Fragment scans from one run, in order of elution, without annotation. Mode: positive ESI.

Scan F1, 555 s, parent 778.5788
<peaks>
	peak 778.5817 100
	peak 184.0762 17
	peak 496.3221 2
	peak 185.0784 2
	peak 348.2860 1
	peak 433.3118 1
	peak 109.1042 1
	peak 603.5269 1
	peak 758.5804 1
	peak 707.6476 1
	peak 598.5127 1
	peak 180.1392 1
	peak 708.6467 1
	peak 617.5601 1
</peaks>

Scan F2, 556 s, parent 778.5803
<peaks>
	peak 778.5818 100
	peak 184.0750 15
	peak 496.3238 2
	peak 603.5320 1
	peak 707.6241 1
	peak 125.0009 1
	peak 185.0732 1
</peaks>

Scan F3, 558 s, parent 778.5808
<peaks>
	peak 184.0758 100
	peak 778.5809 76
	peak 603.5389 10
	peak 185.0778 8
	peak 180.1407 5
	peak 263.2388 5
	peak 707.6163 4
	peak 706.6345 3
	peak 433.3120 3
	peak 496.3446 3
</peaks>

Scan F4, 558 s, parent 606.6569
<peaks>
	peak 606.6559 100
	peak 267.2655 8
	peak 323.3330 8
	peak 604.6376 8
	peak 590.6654 5
	peak 284.3319 4
	peak 135.1212 4
	peak 340.3913 4
	peak 268.2681 4
	peak 353.4013 3
	peak 296.3318 3
	peak 352.3895 3
	peak 300.3261 3
	peak 179.1820 2
	peak 261.2557 2
	peak 149.1376 2
	peak 495.4356 2
	peak 587.6294 2
	peak 151.1505 2
	peak 298.3532 2
	peak 559.4531 2
	peak 173.1172 2
	peak 380.4214 2
	peak 163.1505 2
	peak 274.2695 2
	peak 195.1405 2
	peak 326.3701 2
	peak 201.1677 2
</peaks>

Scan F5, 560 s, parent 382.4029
<peaks>
	peak 382.4010 100
	peak 340.3563 77
	peak 341.3613 19
	peak 282.3118 12
	peak 130.1259 5
	peak 380.4089 5
	peak 380.3864 4
	peak 135.1196 4
	peak 328.3546 3
	peak 326.3425 3
	peak 99.0033 3
	peak 312.3266 2
</peaks>

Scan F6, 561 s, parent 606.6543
<peaks>
	peak 606.6546 100
	peak 590.6542 8
	peak 296.3282 6
	peak 97.1079 5
	peak 352.3847 3
	peak 137.0995 3
	peak 267.2617 3
	peak 604.6816 3
	peak 604.6313 3
	peak 603.4374 3
	peak 270.3148 2
	peak 604.4135 2
	peak 337.1146 2
	peak 560.2273 2
	peak 323.3379 2
	peak 265.1394 2
	peak 300.3242 2
	peak 300.2874 2
	peak 268.2614 2
	peak 604.5652 2
	peak 284.3451 2
	peak 349.2322 2
	peak 351.3710 2
	peak 205.2013 2
	peak 166.0963 2
	peak 521.2526 2
	peak 341.3842 2
	peak 517.3518 2
</peaks>

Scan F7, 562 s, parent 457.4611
<peaks>
	peak 300.3252 100
	peak 301.3284 50
	peak 109.1072 15
	peak 282.3197 10
	peak 95.0905 9
	peak 302.3350 8
	peak 111.1259 4
	peak 137.1366 4
	peak 123.1156 4
	peak 300.2822 4
	peak 454.5257 4
	peak 142.0766 4
	peak 253.0353 3
	peak 378.2837 3
	peak 121.0188 3
	peak 110.1065 3
	peak 403.1931 3
</peaks>

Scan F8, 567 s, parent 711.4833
<peaks>
	peak 259.2416 100
	peak 325.2165 85
	peak 149.1368 85
	peak 177.1648 76
	peak 297.2189 65
	peak 619.4750 63
	peak 343.2292 53
	peak 189.1672 51
	peak 243.1348 47
	peak 163.1502 47
	peak 665.4839 45
	peak 257.2234 44
	peak 269.2273 39
	peak 161.1351 37
	peak 277.2514 36
	peak 175.1491 35
	peak 121.1063 34
	peak 258.2271 33
	peak 666.4811 31
	peak 260.2489 30
	peak 620.4912 28
	peak 573.4792 28
	peak 135.1201 28
	peak 305.2498 26
	peak 133.1046 24
	peak 323.2638 24
	peak 261.1513 23
	peak 109.1047 21
</peaks>

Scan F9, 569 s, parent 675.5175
<peaks>
	peak 545.3785 100
	peak 184.0739 43
	peak 546.3792 27
	peak 675.5151 17
	peak 207.1024 12
	peak 547.3922 10
	peak 391.2051 7
	peak 209.1202 7
	peak 339.2978 6
	peak 153.0570 5
	peak 673.5973 5
	peak 263.1207 5
	peak 335.1481 5
	peak 356.3899 5
	peak 99.0828 5
	peak 264.1181 4
	peak 105.0787 4
	peak 335.2056 4
	peak 195.1041 4
	peak 247.2558 4
	peak 269.2277 4
	peak 125.0051 4
	peak 601.4720 4
	peak 159.0990 4
	peak 263.2560 4
	peak 157.1122 4
	peak 260.1931 4
	peak 139.0446 4
</peaks>

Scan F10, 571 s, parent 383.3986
<peaks>
	peak 383.3983 100
	peak 340.3907 49
	peak 282.3127 42
	peak 340.3547 33
	peak 341.3978 9
	peak 341.3543 6
	peak 284.3248 6
	peak 209.1344 5
	peak 381.3912 5
	peak 100.0836 5
	peak 338.3771 5
	peak 197.1192 5
	peak 284.3488 5
	peak 118.0889 4
	peak 146.1037 4
	peak 298.3094 4
	peak 97.0689 4
	peak 280.2869 4
	peak 296.3172 4
	peak 300.3401 4
	peak 299.3044 4
	peak 200.2348 4
	peak 284.2961 4
	peak 280.2528 3
	peak 324.3389 3
	peak 339.3056 3
	peak 380.4250 3
</peaks>

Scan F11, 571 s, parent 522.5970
<peaks>
	peak 522.5956 100
	peak 520.5757 12
	peak 270.3179 8
	peak 267.2727 6
	peak 239.2394 5
	peak 354.3997 4
	peak 284.3232 3
	peak 271.3189 3
	peak 268.2985 3
	peak 240.2812 2
	peak 296.3292 2
	peak 520.5355 2
	peak 195.1268 2
	peak 110.0735 2
	peak 109.1092 2
	peak 99.1266 2
	peak 420.4249 2
	peak 142.9451 2
	peak 172.1135 2
	peak 210.0889 2
	peak 189.1288 2
	peak 266.2432 2
	peak 285.3369 2
	peak 296.2629 2
</peaks>

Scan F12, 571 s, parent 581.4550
<peaks>
	peak 578.6227 100
	peak 579.6273 50
	peak 300.3235 41
	peak 301.2137 39
	peak 324.3647 22
	peak 296.3312 20
	peak 562.6281 17
	peak 303.2282 13
	peak 269.3022 12
	peak 295.2967 10
	peak 268.3008 10
	peak 352.3896 9
	peak 282.2751 9
	peak 282.3165 9
	peak 284.3269 8
	peak 205.1929 7
	peak 328.3555 7
	peak 353.3960 7
	peak 301.3277 6
	peak 326.3745 6
	peak 272.2109 6
	peak 578.5359 6
	peak 354.3683 6
	peak 95.0898 6
	peak 325.3593 6
	peak 579.5393 6
	peak 579.5733 6
	peak 297.3321 6
</peaks>

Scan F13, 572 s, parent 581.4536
<peaks>
	peak 578.6254 100
	peak 579.6244 57
	peak 301.2112 20
	peak 300.3294 18
	peak 562.6229 16
	peak 268.2975 16
	peak 324.3596 15
	peak 303.2235 15
	peak 323.3270 10
	peak 296.3308 10
	peak 254.2839 8
	peak 282.3168 8
	peak 578.5111 7
	peak 302.2150 7
	peak 284.3345 7
	peak 189.1723 6
	peak 352.3951 6
	peak 205.1920 6
	peak 563.6238 5
	peak 282.2727 5
	peak 411.3535 5
	peak 579.5250 5
	peak 511.5398 4
	peak 239.2420 4
	peak 297.3364 4
	peak 565.5491 4
	peak 326.3558 4
	peak 209.1927 4
</peaks>

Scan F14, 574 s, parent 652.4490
<peaks>
	peak 495.2640 100
	peak 551.3271 76
	peak 439.1999 44
	peak 496.2762 31
	peak 383.1442 30
	peak 607.3936 29
	peak 552.3330 23
	peak 440.2132 20
	peak 649.7250 17
	peak 608.3920 16
	peak 497.2729 15
	peak 649.4286 12
	peak 460.2839 11
	peak 328.3545 11
	peak 650.6784 9
	peak 147.1160 8
	peak 339.2886 8
	peak 99.0906 7
	peak 282.3080 7
	peak 594.5734 7
	peak 650.7368 7
	peak 235.0907 7
	peak 440.1617 7
	peak 124.1246 7
	peak 127.1146 6
	peak 517.4141 6
	peak 183.0637 6
	peak 553.3151 6
</peaks>

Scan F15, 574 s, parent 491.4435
<peaks>
	peak 491.4410 100
	peak 489.4308 30
	peak 488.3824 11
	peak 226.8919 8
	peak 340.3852 8
	peak 139.0698 7
	peak 109.1114 6
	peak 363.7867 6
	peak 489.2507 6
	peak 451.7744 6
	peak 217.8016 5
	peak 473.3005 5
	peak 389.2700 5
	peak 486.1859 5
	peak 270.3137 5
	peak 123.0812 5
	peak 354.4012 5
	peak 285.3333 5
	peak 330.8047 5
	peak 433.2966 5
</peaks>

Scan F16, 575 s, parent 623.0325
<peaks>
	peak 540.0057 100
	peak 623.0289 87
	peak 477.9882 51
	peak 620.7067 50
	peak 455.9846 27
	peak 393.9717 25
	peak 558.0176 24
	peak 413.9756 21
	peak 475.9948 21
	peak 415.9702 16
	peak 541.0110 13
	peak 291.9378 9
	peak 331.9516 9
	peak 351.9557 9
	peak 300.3252 9
	peak 411.9770 8
	peak 457.9861 8
	peak 289.9445 8
	peak 354.9398 6
	peak 287.9433 6
	peak 274.9328 6
	peak 265.9409 6
	peak 353.9543 6
	peak 456.9845 5
	peak 329.9494 5
	peak 391.9832 5
	peak 288.9379 5
	peak 309.9512 5
</peaks>

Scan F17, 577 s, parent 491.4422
<peaks>
	peak 491.4393 100
	peak 489.4263 21
	peak 489.2990 11
	peak 489.3427 8
	peak 324.8195 7
	peak 284.3269 7
	peak 282.3101 6
	peak 237.1134 6
	peak 236.2289 6
	peak 406.4396 6
	peak 123.1215 6
	peak 366.3674 5
	peak 288.8119 5
	peak 242.2885 5
	peak 203.1792 5
	peak 217.0576 5
	peak 340.3881 5
	peak 180.1422 5
	peak 280.8615 5
</peaks>

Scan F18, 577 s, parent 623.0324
<peaks>
	peak 540.0073 100
	peak 623.0317 97
	peak 620.7050 47
	peak 477.9914 39
	peak 558.0149 28
	peak 393.9702 24
	peak 475.9939 21
	peak 455.9831 19
	peak 413.9726 15
	peak 415.9727 13
	peak 541.0153 11
	peak 331.9524 10
	peak 289.9463 9
	peak 457.9828 8
	peak 351.9596 8
	peak 395.9675 7
	peak 329.9571 7
	peak 204.9783 6
	peak 300.3245 5
	peak 353.9581 5
	peak 290.9270 5
	peak 478.9948 5
	peak 292.9217 5
	peak 539.9297 5
	peak 269.9361 5
	peak 478.9794 4
	peak 311.9470 4
	peak 559.0264 4
</peaks>

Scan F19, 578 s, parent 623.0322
<peaks>
	peak 623.0323 100
	peak 540.0082 100
	peak 620.7062 41
	peak 477.9872 40
	peak 558.0155 32
	peak 393.9691 26
	peak 475.9931 21
	peak 455.9844 15
	peak 415.9731 14
	peak 331.9503 13
	peak 541.0120 10
	peak 351.9597 10
	peak 413.9770 10
	peak 247.9343 7
	peak 478.9722 6
	peak 291.9358 6
	peak 125.9950 5
	peak 457.9814 5
	peak 289.9493 5
	peak 290.9236 5
	peak 332.9315 4
	peak 620.6379 4
	peak 353.9597 4
	peak 311.9474 4
	peak 248.9798 4
	peak 300.3286 4
	peak 416.9626 4
	peak 476.9942 4
</peaks>

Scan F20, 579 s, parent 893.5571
<peaks>
	peak 539.2407 100
	peak 540.2453 42
	peak 615.2508 20
	peak 893.5613 17
	peak 616.2574 11
	peak 538.2308 7
	peak 541.2480 6
	peak 583.2317 5
	peak 542.2159 4
	peak 675.3442 4
	peak 535.5492 4
	peak 365.2037 3
	peak 111.1260 3
	peak 619.2754 3
	peak 540.1760 3
</peaks>

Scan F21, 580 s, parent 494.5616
<peaks>
	peak 494.5640 100
	peak 242.2821 8
	peak 408.4420 7
	peak 492.5494 7
	peak 336.8021 6
	peak 300.3234 6
	peak 240.2732 6
	peak 338.3748 6
	peak 284.3239 5
	peak 273.7943 4
	peak 282.3005 4
	peak 239.1210 4
	peak 185.0446 3
	peak 492.2958 3
	peak 128.1452 3
	peak 270.3232 3
	peak 98.0652 3
	peak 339.4214 3
	peak 157.0829 3
	peak 298.3438 3
	peak 194.0837 3
	peak 381.7950 3
	peak 285.3309 2
	peak 450.4057 2
</peaks>

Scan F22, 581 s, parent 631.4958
<peaks>
	peak 474.3122 100
	peak 530.3740 85
	peak 475.3152 42
	peak 586.4356 39
	peak 531.3776 29
	peak 418.2498 22
	peak 587.4415 21
	peak 419.2512 9
	peak 362.1878 8
	peak 476.3204 7
	peak 532.3896 7
</peaks>

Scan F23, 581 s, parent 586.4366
<peaks>
	peak 474.3100 100
	peak 530.3747 40
	peak 418.2502 32
	peak 475.3147 26
	peak 362.1878 14
	peak 419.2500 10
	peak 586.4388 10
	peak 363.1929 8
	peak 531.3747 7
	peak 476.3144 6
	peak 282.1662 4
	peak 306.1223 4
	peak 475.2701 4
	peak 584.4968 3
	peak 583.4813 3
</peaks>

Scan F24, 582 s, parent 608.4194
<peaks>
	peak 606.6539 100
	peak 608.4171 78
	peak 287.1594 15
	peak 605.6517 6
	peak 116.0758 4
	peak 296.3289 3
	peak 267.2676 3
</peaks>

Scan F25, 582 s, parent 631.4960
<peaks>
	peak 474.3105 100
	peak 530.3718 34
	peak 586.4347 27
	peak 418.2501 24
	peak 475.3162 23
	peak 531.3773 21
	peak 587.4394 14
	peak 629.5506 10
	peak 419.2581 9
	peak 324.2021 8
	peak 159.1214 8
	peak 326.3416 8
	peak 593.4091 7
	peak 589.4399 7
	peak 362.1924 6
	peak 237.1530 6
	peak 279.1580 6
	peak 156.9870 6
	peak 222.1213 5
	peak 562.4786 5
	peak 631.4902 5
	peak 250.0673 5
	peak 235.0890 5
	peak 629.6491 5
	peak 477.3458 5
</peaks>

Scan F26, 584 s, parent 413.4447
<peaks>
	peak 368.3866 100
	peak 394.4374 56
	peak 369.3928 34
	peak 411.4809 19
	peak 395.4441 18
	peak 338.3734 10
	peak 300.3229 9
	peak 128.1527 7
	peak 410.4640 7
	peak 150.1371 7
	peak 411.1968 7
	peak 298.2943 7
	peak 354.4011 6
	peak 248.2443 6
	peak 283.3135 6
	peak 267.2706 6
	peak 394.4040 6
	peak 293.2808 6
	peak 176.0655 5
</peaks>

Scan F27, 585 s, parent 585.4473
<peaks>
	peak 585.4477 100
	peak 583.4548 12
	peak 282.2811 8
	peak 582.6428 6
	peak 418.2586 6
	peak 474.3100 5
	peak 268.2990 5
	peak 564.6385 5
	peak 149.0996 5
	peak 438.4250 5
	peak 427.2547 4
	peak 583.5784 4
	peak 298.2747 4
	peak 104.9681 3
	peak 257.1528 3
	peak 396.9504 3
	peak 455.9929 3
	peak 123.1215 3
	peak 283.2615 3
	peak 475.2959 3
	peak 549.5867 3
	peak 144.9324 3
	peak 329.2517 3
	peak 530.3364 3
	peak 248.0230 3
	peak 235.1533 3
	peak 337.2807 3
	peak 439.4278 3
</peaks>

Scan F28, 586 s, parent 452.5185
<peaks>
	peak 452.5159 100
	peak 300.3250 26
	peak 200.2407 7
	peak 310.3431 5
	peak 284.3292 4
	peak 301.3274 4
	peak 450.4705 2
	peak 210.1271 2
	peak 356.3894 2
	peak 366.3967 2
	peak 393.3878 2
	peak 311.3374 2
	peak 319.1125 2
	peak 124.0810 2
	peak 174.1873 2
	peak 242.2914 2
	peak 152.0534 2
	peak 418.3944 2
	peak 145.0162 2
	peak 312.3321 2
	peak 354.8208 2
	peak 450.3059 2
</peaks>

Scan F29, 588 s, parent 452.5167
<peaks>
	peak 452.5149 100
	peak 300.3228 28
	peak 144.1801 3
	peak 284.3324 3
	peak 313.3671 3
	peak 282.3166 3
	peak 338.3737 2
	peak 296.3076 2
	peak 226.2555 2
	peak 251.0982 2
	peak 138.0926 2
	peak 200.2324 2
	peak 380.6552 2
	peak 198.1186 2
	peak 301.3286 2
	peak 327.3389 2
	peak 436.4394 2
	peak 329.3203 1
	peak 395.2011 1
	peak 357.3936 1
</peaks>

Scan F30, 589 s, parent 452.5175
<peaks>
	peak 452.5174 100
	peak 300.3249 20
	peak 282.3170 5
	peak 301.3210 4
	peak 229.2746 2
	peak 200.2386 2
	peak 356.3839 2
	peak 338.3871 2
	peak 301.0610 2
	peak 283.3138 1
	peak 339.1487 1
	peak 177.1677 1
	peak 248.8274 1
	peak 341.3944 1
	peak 379.2699 1
</peaks>

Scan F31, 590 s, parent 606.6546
<peaks>
	peak 606.6516 100
	peak 177.0939 13
	peak 237.1164 11
	peak 195.1048 7
	peak 267.2654 6
	peak 323.3276 5
	peak 575.4445 5
	peak 296.3243 4
	peak 479.2597 4
	peak 219.0999 4
	peak 517.4569 4
	peak 284.2895 3
	peak 590.6665 3
	peak 191.1112 3
	peak 338.3760 3
	peak 282.3120 3
	peak 238.1168 2
	peak 201.0905 2
	peak 341.3969 2
	peak 604.6558 2
	peak 137.0620 2
	peak 163.1137 2
	peak 268.2618 2
	peak 294.3230 2
	peak 490.4207 2
	peak 209.1151 2
	peak 590.6150 2
	peak 299.3506 2
</peaks>

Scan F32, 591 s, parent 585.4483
<peaks>
	peak 511.3757 100
	peak 585.4541 39
	peak 512.3831 36
	peak 208.2078 34
	peak 257.1519 14
	peak 583.5004 12
	peak 258.1568 9
	peak 568.4376 8
	peak 453.2951 8
	peak 567.4434 7
	peak 513.3754 7
	peak 226.2104 6
	peak 282.2807 6
	peak 582.6096 6
	peak 177.0943 6
	peak 438.4209 6
	peak 541.4568 6
	peak 130.1627 6
	peak 530.3705 5
	peak 149.0994 5
	peak 225.0958 5
	peak 411.2484 5
	peak 263.1615 5
	peak 285.1573 5
	peak 100.1198 5
	peak 540.4594 5
	peak 542.4570 5
	peak 532.4391 5
</peaks>

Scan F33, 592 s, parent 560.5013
<peaks>
	peak 560.4990 100
	peak 558.4612 2
	peak 301.2145 2
	peak 340.3927 2
	peak 253.1018 2
	peak 284.3185 2
	peak 380.9133 2
	peak 389.2217 2
	peak 542.4879 2
	peak 161.1001 2
	peak 219.1721 2
	peak 326.3333 2
	peak 101.0786 2
	peak 499.4872 2
	peak 383.2782 2
</peaks>

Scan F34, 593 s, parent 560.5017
<peaks>
	peak 560.4987 100
	peak 219.1725 4
	peak 147.1195 4
	peak 159.0892 3
	peak 363.2614 2
	peak 156.0594 2
	peak 340.3945 2
	peak 284.2591 2
	peak 284.3310 2
	peak 312.3808 2
	peak 283.2817 2
	peak 326.3955 2
	peak 263.1765 2
	peak 319.1465 2
	peak 220.1749 2
	peak 278.2128 2
	peak 277.1399 2
	peak 309.3315 2
	peak 505.2410 2
	peak 511.5865 2
</peaks>

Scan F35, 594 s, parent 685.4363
<peaks>
	peak 685.4335 100
	peak 629.3739 14
	peak 423.2065 6
	peak 630.3619 5
	peak 683.4337 5
	peak 631.3726 5
	peak 441.2397 3
	peak 140.1521 3
	peak 181.0641 3
	peak 329.2089 3
	peak 573.3061 3
	peak 424.2318 3
	peak 331.2393 2
	peak 101.0757 2
	peak 585.4260 2
	peak 645.0446 2
	peak 225.1673 2
	peak 512.3762 2
	peak 457.3666 2
	peak 378.2647 2
	peak 417.2933 2
	peak 573.2693 2
	peak 135.0471 2
	peak 356.2601 2
</peaks>

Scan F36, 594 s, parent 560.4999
<peaks>
	peak 560.4988 100
	peak 219.1744 19
	peak 195.0998 18
	peak 161.0972 15
	peak 312.3587 14
	peak 173.1038 10
	peak 128.0727 10
	peak 209.1252 9
	peak 310.3047 9
	peak 123.1153 8
	peak 96.0883 8
	peak 323.2272 8
	peak 290.2496 7
	peak 453.3409 7
	peak 558.4888 7
</peaks>

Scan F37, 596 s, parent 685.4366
<peaks>
	peak 685.4318 100
	peak 629.3641 24
	peak 683.5403 12
	peak 683.4182 10
	peak 630.3786 8
	peak 423.2096 6
	peak 223.1340 6
	peak 465.4436 6
	peak 158.9662 5
	peak 418.3112 5
	peak 490.4287 5
	peak 573.3056 5
	peak 183.1226 5
	peak 417.3047 5
	peak 632.4824 5
	peak 525.3508 5
</peaks>

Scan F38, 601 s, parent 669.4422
<peaks>
	peak 669.4372 100
	peak 153.1590 5
	peak 290.9332 5
	peak 311.2892 5
	peak 277.1430 4
	peak 339.3866 4
	peak 283.1705 4
	peak 225.0343 4
	peak 423.2817 4
	peak 382.3777 4
	peak 99.0848 4
	peak 160.0901 4
	peak 333.1548 4
	peak 438.3662 4
	peak 622.0305 4
	peak 235.9120 4
	peak 623.0302 4
</peaks>

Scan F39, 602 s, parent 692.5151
<peaks>
	peak 535.3317 100
	peak 591.3919 74
	peak 647.4601 34
	peak 536.3367 31
	peak 592.3922 28
	peak 648.4478 24
	peak 537.3381 19
	peak 649.4450 18
	peak 593.3646 14
	peak 479.2654 12
	peak 179.0693 7
	peak 481.2220 7
	peak 626.4245 7
	peak 268.2646 7
	peak 575.4960 7
	peak 216.2303 7
	peak 244.0753 6
	peak 225.1357 6
	peak 175.1506 6
	peak 520.7396 6
	peak 481.2711 6
	peak 536.0638 6
	peak 561.4072 5
	peak 594.4077 5
	peak 531.5493 5
	peak 195.0999 5
	peak 571.5590 5
	peak 510.3767 5
</peaks>

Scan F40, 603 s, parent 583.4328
<peaks>
	peak 580.6331 100
	peak 581.6425 60
	peak 300.3241 38
	peak 296.3243 20
	peak 264.2697 19
	peak 324.3585 9
	peak 325.3619 9
	peak 269.3025 8
	peak 556.4174 8
	peak 352.3906 8
	peak 353.3900 7
	peak 282.2766 7
	peak 562.6345 7
	peak 191.0591 6
	peak 124.1203 6
	peak 268.2993 6
	peak 187.0677 5
	peak 324.3202 5
	peak 285.2585 5
	peak 311.3034 5
	peak 558.9620 5
	peak 426.4062 5
	peak 580.7566 5
	peak 282.3167 5
	peak 350.3779 5
	peak 197.0958 5
	peak 252.2715 4
	peak 326.3082 4
</peaks>

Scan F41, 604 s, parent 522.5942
<peaks>
	peak 522.5952 100
	peak 296.3336 4
	peak 239.2360 3
	peak 284.3298 3
	peak 268.2964 3
	peak 271.3186 3
	peak 270.3070 3
	peak 109.1134 3
	peak 268.2747 2
	peak 363.1655 2
	peak 519.5659 2
	peak 520.5411 2
	peak 179.0779 2
	peak 520.3685 2
	peak 520.5754 2
	peak 256.3008 2
	peak 212.2479 2
	peak 97.1037 2
	peak 504.5233 2
	peak 508.5750 2
	peak 282.3316 2
	peak 519.2274 2
	peak 264.2422 2
	peak 207.1643 2
	peak 384.4205 2
	peak 389.2648 2
	peak 355.4131 2
</peaks>

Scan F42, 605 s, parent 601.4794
<peaks>
	peak 601.4808 100
	peak 349.1975 3
	peak 162.9044 2
	peak 599.5362 2
	peak 360.2913 2
	peak 124.1241 2
	peak 245.1179 2
	peak 469.8367 2
	peak 360.3306 2
	peak 307.2664 2
	peak 379.2189 2
	peak 177.0579 2
	peak 171.1181 2
</peaks>

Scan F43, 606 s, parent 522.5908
<peaks>
	peak 522.5928 100
	peak 268.3005 12
	peak 520.5820 9
	peak 270.3114 9
	peak 296.3280 6
	peak 307.1083 4
	peak 338.3635 4
	peak 221.2298 4
	peak 189.0120 3
	peak 370.4258 3
	peak 353.3470 3
	peak 520.2584 3
	peak 281.3066 3
	peak 272.2806 3
	peak 295.3060 3
	peak 506.5768 3
	peak 112.1269 3
	peak 519.5784 3
	peak 284.3272 3
	peak 239.2367 3
	peak 233.1208 3
	peak 251.1779 3
	peak 354.3610 3
	peak 309.1653 3
	peak 219.2070 2
	peak 300.3222 2
	peak 339.3996 2
	peak 476.4219 2
</peaks>

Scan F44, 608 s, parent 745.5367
<peaks>
	peak 433.3058 100
	peak 434.3091 42
	peak 657.4513 35
	peak 335.2214 32
	peak 658.4380 16
	peak 745.5393 15
	peak 492.3167 13
	peak 605.4146 12
	peak 247.1301 11
	peak 109.1073 11
	peak 433.2386 10
	peak 174.0971 9
	peak 633.4513 8
	peak 615.4509 7
	peak 115.1200 7
	peak 224.0992 7
	peak 713.5192 7
	peak 727.5224 7
	peak 332.1884 7
	peak 491.3139 7
	peak 505.3350 7
	peak 317.2104 7
	peak 639.4575 7
	peak 150.1377 6
	peak 608.4004 6
	peak 532.4142 6
	peak 210.1098 6
	peak 173.1000 6
</peaks>

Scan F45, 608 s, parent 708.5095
<peaks>
	peak 551.3290 100
	peak 495.2652 77
	peak 607.3920 71
	peak 663.4539 46
	peak 608.3950 32
	peak 552.3310 31
	peak 664.4619 20
	peak 496.2712 19
	peak 439.2020 16
	peak 553.3336 8
	peak 609.3980 7
	peak 665.4549 5
	peak 440.1993 4
	peak 497.2684 3
</peaks>

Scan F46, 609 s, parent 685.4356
<peaks>
	peak 685.4358 100
</peaks>

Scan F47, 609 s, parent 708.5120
<peaks>
	peak 551.3279 100
	peak 607.3913 93
	peak 495.2653 85
	peak 663.4539 56
	peak 552.3317 37
	peak 608.3941 34
	peak 664.4564 27
	peak 496.2685 27
	peak 439.2032 16
	peak 609.3988 8
	peak 553.3337 7
	peak 665.4586 6
	peak 497.2699 5
	peak 440.2074 4
</peaks>

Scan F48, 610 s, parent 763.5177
<peaks>
	peak 101.0763 100
	peak 102.1327 61
	peak 102.0779 12
	peak 184.0750 7
	peak 97.0849 7
	peak 98.0710 3
	peak 103.1346 3
</peaks>

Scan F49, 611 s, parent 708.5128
<peaks>
	peak 551.3273 100
	peak 495.2655 95
	peak 607.3932 76
	peak 663.4526 41
	peak 552.3320 38
	peak 496.2685 31
	peak 608.3936 31
	peak 664.4585 20
	peak 439.2038 17
	peak 553.3324 9
	peak 609.3973 7
	peak 497.2741 5
	peak 440.2068 5
	peak 665.4583 4
</peaks>

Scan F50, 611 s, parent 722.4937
<peaks>
	peak 685.4360 100
	peak 551.3270 50
	peak 495.2650 50
	peak 607.3894 31
	peak 552.3318 18
	peak 663.4521 17
	peak 496.2668 16
	peak 608.3987 14
	peak 439.2032 9
	peak 686.4374 8
	peak 664.4592 7
	peak 553.3339 4
	peak 497.2713 4
	peak 609.3960 3
</peaks>

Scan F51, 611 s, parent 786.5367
<peaks>
	peak 124.0908 100
	peak 551.3306 29
	peak 495.2646 28
	peak 607.3892 21
	peak 125.0875 16
	peak 663.4530 13
	peak 608.3911 10
	peak 552.3254 10
	peak 123.0956 10
	peak 496.2663 8
	peak 664.4619 6
	peak 439.2029 6
	peak 184.0736 5
	peak 609.3950 4
</peaks>

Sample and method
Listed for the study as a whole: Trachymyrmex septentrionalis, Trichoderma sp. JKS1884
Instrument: maXis
Study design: Fungus gardens of the fungus-growing ant Trachymyrmex septentrionalis were treated with Trichoderma sp. JKS1884 or PBS control or left untreated (dry), with or without ants. Fungus garden and ant extracts were sampled at day 0, 2 and 4 to follow metabolite changes during colonization.
Sample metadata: extract: dichloromethane:methanol 2:1; time: day 4; material: fungus garden; treatment: Trichoderma sp. JKS1884
Study: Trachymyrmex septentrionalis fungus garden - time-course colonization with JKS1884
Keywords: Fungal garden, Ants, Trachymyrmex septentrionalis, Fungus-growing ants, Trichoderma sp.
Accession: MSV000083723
